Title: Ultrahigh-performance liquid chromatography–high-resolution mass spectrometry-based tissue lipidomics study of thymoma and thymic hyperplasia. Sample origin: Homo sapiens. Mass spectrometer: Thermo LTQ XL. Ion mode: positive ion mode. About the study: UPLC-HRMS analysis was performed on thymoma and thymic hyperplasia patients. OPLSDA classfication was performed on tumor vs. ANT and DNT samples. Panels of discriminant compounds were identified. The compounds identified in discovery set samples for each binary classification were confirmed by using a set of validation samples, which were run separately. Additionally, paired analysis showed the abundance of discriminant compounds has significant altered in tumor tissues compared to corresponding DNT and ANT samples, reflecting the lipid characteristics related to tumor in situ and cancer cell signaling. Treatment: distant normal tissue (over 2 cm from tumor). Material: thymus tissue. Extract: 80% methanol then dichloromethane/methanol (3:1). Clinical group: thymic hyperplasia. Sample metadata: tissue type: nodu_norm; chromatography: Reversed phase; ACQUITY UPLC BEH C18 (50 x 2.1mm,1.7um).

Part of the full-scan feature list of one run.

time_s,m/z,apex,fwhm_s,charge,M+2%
620,684.181,5.6e3,4,1,-
620,744.527,5.3e3,4,-,-
620,790.592,4.9e3,8,-,-
620,812.574,3.4e3,6,-,-
620,686.228,2.9e3,5,-,-
621,178.037,4.4e3,10,-,-
621,112.075,3.9e3,22,-,-
621,798.653,3.4e3,17,-,-
624,139.050,4.0e3,13,-,-
624,802.629,3.6e3,17,-,-
625,797.649,5.3e3,18,-,-
625,457.434,3.7e3,25,-,-
626,720.611,6.0e3,14,-,-
626,720.567,2.9e3,7,-,-
627,771.634,4.2e3,18,-,-
627,824.612,4.0e3,19,-,-
627,158.117,3.1e3,13,-,-
628,816.571,1.2e4,51,1,-
629,139.122,2.7e4,269,-,-
629,196.868,6.4e3,17,-,-
629,829.675,3.0e3,25,1,-
631,586.538,1.2e4,12,1,-
631,550.626,6.8e3,35,-,-
631,558.507,3.1e3,13,-,-
632,196.870,6.6e3,5,-,-
632,720.621,3.6e3,18,-,-
632,720.565,3.1e3,14,1,-
632,906.255,2.9e3,61,-,-
633,156.149,5.2e3,87,-,-
635,778.572,1.2e4,17,1,-
636,662.570,4.8e4,12,1,6
636,634.539,2.8e4,14,1,7
636,746.634,3.8e3,19,-,-
638,754.571,1.4e4,16,1,12
639,111.091,5.3e4,21,-,-
639,502.290,3.9e3,17,-,-
639,273.493,3.9e3,14,-,-
640,784.583,3.9e4,16,-,-
640,110.059,1.1e4,244,-,-
640,735.570,6.3e3,21,1,-
640,798.624,6.0e3,18,-,-
641,194.117,5.0e3,14,-,-
641,198.745,3.8e3,13,-,-
641,116.126,3.2e3,24,-,-
642,628.549,4.6e3,49,-,-
643,111.091,5.3e4,8,-,-
643,584.523,2.8e4,15,1,-
643,785.585,1.6e4,14,1,-
643,822.633,5.6e3,20,1,-
645,797.622,2.8e4,19,-,-
645,196.864,5.9e3,11,-,-
645,480.306,3.8e3,19,-,-
645,702.541,3.3e3,36,-,-
645,129.102,3.3e3,47,-,-
647,151.061,3.5e3,22,-,-
648,794.567,3.1e4,16,1,-
648,524.538,7.3e3,16,1,-
649,115.122,6.4e4,7,-,-
649,686.569,1.8e4,15,1,-
649,167.012,9.1e3,107,-,-
650,267.982,1.1e4,136,-,-
651,714.601,2.6e4,18,1,10
652,141.138,9.3e3,57,-,-
654,800.613,1.7e4,19,-,-
654,752.556,5.0e3,17,-,-
656,111.091,5.3e4,19,1,-
656,1074.815,3.9e3,16,1,-
657,132.101,6.3e4,6,-,-
657,116.143,4.0e4,195,-,-
657,801.616,8.1e3,20,1,-
657,1100.829,3.2e3,18,-,-
657,753.560,3.1e3,30,-,-
659,196.154,5.4e3,56,-,-
659,144.138,3.2e3,61,-,-
660,116.106,1.6e4,270,-,-
660,182.165,8.1e3,109,-,-
662,595.612,2.8e4,14,1,8
663,145.169,6.8e4,6,-,-
663,143.154,1.4e4,71,-,-
663,622.611,1.1e4,19,1,-
664,159.149,5.8e3,72,-,-
666,157.133,1.1e4,112,-,-
666,464.371,4.2e3,48,-,-
667,104.106,2.2e4,122,-,-
667,732.551,7.9e3,18,1,-
668,115.122,6.5e4,32,-,-
668,113.070,5.0e3,22,-,-
671,274.274,3.1e4,286,-,-
672,196.862,5.6e3,36,-,-
672,1080.737,3.5e3,16,1,-
672,782.566,3.1e3,16,-,-
672,575.496,2.9e3,12,-,-
673,145.169,6.7e4,13,-,-
674,772.620,6.1e4,18,1,9
674,728.556,4.5e3,37,-,-
674,610.565,4.3e3,15,-,-
674,638.595,4.3e3,24,1,-
674,638.540,3.4e3,20,-,-
675,132.101,6.3e4,48,-,-
675,760.583,3.3e4,18,1,8
675,738.601,3.7e3,12,-,-
675,797.453,3.3e3,17,-,-
676,615.494,2.1e4,16,1,-
676,478.290,4.5e3,18,1,-
679,631.467,6.3e3,19,1,-
679,663.474,6.1e3,17,1,-
680,610.557,4.4e3,20,-,-
682,638.546,3.2e3,18,-,-
683,610.517,3.6e3,16,-,-
684,641.509,1.7e4,17,1,12
684,688.606,6.0e3,25,-,-
684,100.075,4.4e3,7,-,-
684,246.242,3.5e3,67,-,-
685,704.556,7.9e3,22,-,-
685,689.490,5.3e3,17,1,-
685,637.580,3.1e3,11,-,-
685,823.469,2.9e3,17,-,-
686,145.169,6.4e4,32,-,-
686,657.483,8.5e3,11,1,-
686,692.616,3.7e3,15,1,-
686,660.575,3.0e3,25,-,-
688,667.594,5.5e3,17,-,-
688,636.525,4.1e3,13,-,-
688,273.493,3.9e3,13,-,-
688,636.592,2.9e3,10,-,-
690,218.211,3.9e3,16,-,-
690,705.559,3.3e3,19,-,-
691,754.572,2.0e4,18,1,-
691,780.587,6.7e3,22,1,-
696,762.667,3.9e3,14,-,-
700,878.566,3.2e3,19,-,-
701,611.607,2.2e4,15,1,6
701,946.767,5.1e3,36,-,-
701,763.562,3.1e3,7,-,-
702,660.554,3.2e3,14,-,-
702,760.595,3.1e3,14,-,-
703,762.567,1.0e4,15,1,-
703,759.603,5.4e3,14,1,-
703,784.580,4.4e3,16,1,-
703,762.537,4.0e3,13,1,-
703,762.654,3.9e3,17,-,-
703,198.740,3.8e3,16,-,-
703,830.601,3.2e3,18,1,-
703,760.605,3.1e3,15,-,-
704,763.627,6.1e3,24,-,-
704,781.617,4.1e3,14,-,-
704,762.555,3.9e3,19,-,-
704,356.939,3.3e3,30,-,-
706,196.857,7.8e3,4,-,-
707,788.575,1.0e4,16,-,-
707,273.493,4.8e3,5,-,-
707,789.556,4.0e3,17,-,-
707,429.174,3.1e3,10,-,-
708,198.742,4.8e3,30,-,-
708,947.770,3.3e3,36,-,-
709,196.863,7.2e3,27,-,-
709,829.597,6.9e3,19,-,-
709,788.529,3.8e3,28,1,-
710,762.641,8.9e3,7,-,-
710,788.714,4.0e3,14,-,-
710,759.606,3.7e3,12,-,-
710,788.740,3.0e3,18,-,-
711,759.676,5.1e3,18,-,-
711,881.628,5.1e3,18,1,-
711,833.647,3.0e3,13,1,-
713,904.581,7.2e3,15,1,-
713,974.799,6.2e3,21,1,25
713,839.632,4.3e3,11,-,-
713,789.569,4.1e3,11,-,-
713,789.688,3.8e3,20,-,-
714,118.086,6.9e4,6,-,-
714,197.156,4.7e3,25,-,-
715,788.641,2.7e4,15,-,-
715,788.658,1.3e4,17,1,45
715,789.583,8.8e3,21,-,-
715,788.519,5.3e3,10,1,-
715,198.747,4.6e3,15,-,-
715,788.706,3.8e3,13,1,-
715,794.976,3.2e3,23,-,-
715,771.571,3.0e3,14,-,-
717,592.564,1.2e4,17,-,-
717,810.595,9.5e3,20,1,-
717,838.629,6.7e3,18,-,-
717,789.677,3.0e3,9,-,-
718,788.685,7.0e3,20,-,-
718,788.697,5.4e3,18,-,-
718,798.633,4.4e3,17,-,-
718,789.544,3.1e3,12,-,-
719,132.101,6.2e4,23,-,-
719,788.559,6.7e3,21,1,-
719,811.631,3.9e3,19,1,-
720,637.622,6.3e3,16,-,-
720,196.866,5.6e3,4,-,-
720,593.567,5.1e3,19,-,-
720,273.493,4.1e3,21,-,-
720,970.717,3.5e3,9,-,-
720,772.629,3.4e3,15,-,-
720,621.598,2.9e3,5,-,-
721,786.607,3.8e3,28,-,-
723,145.169,6.2e4,25,-,-
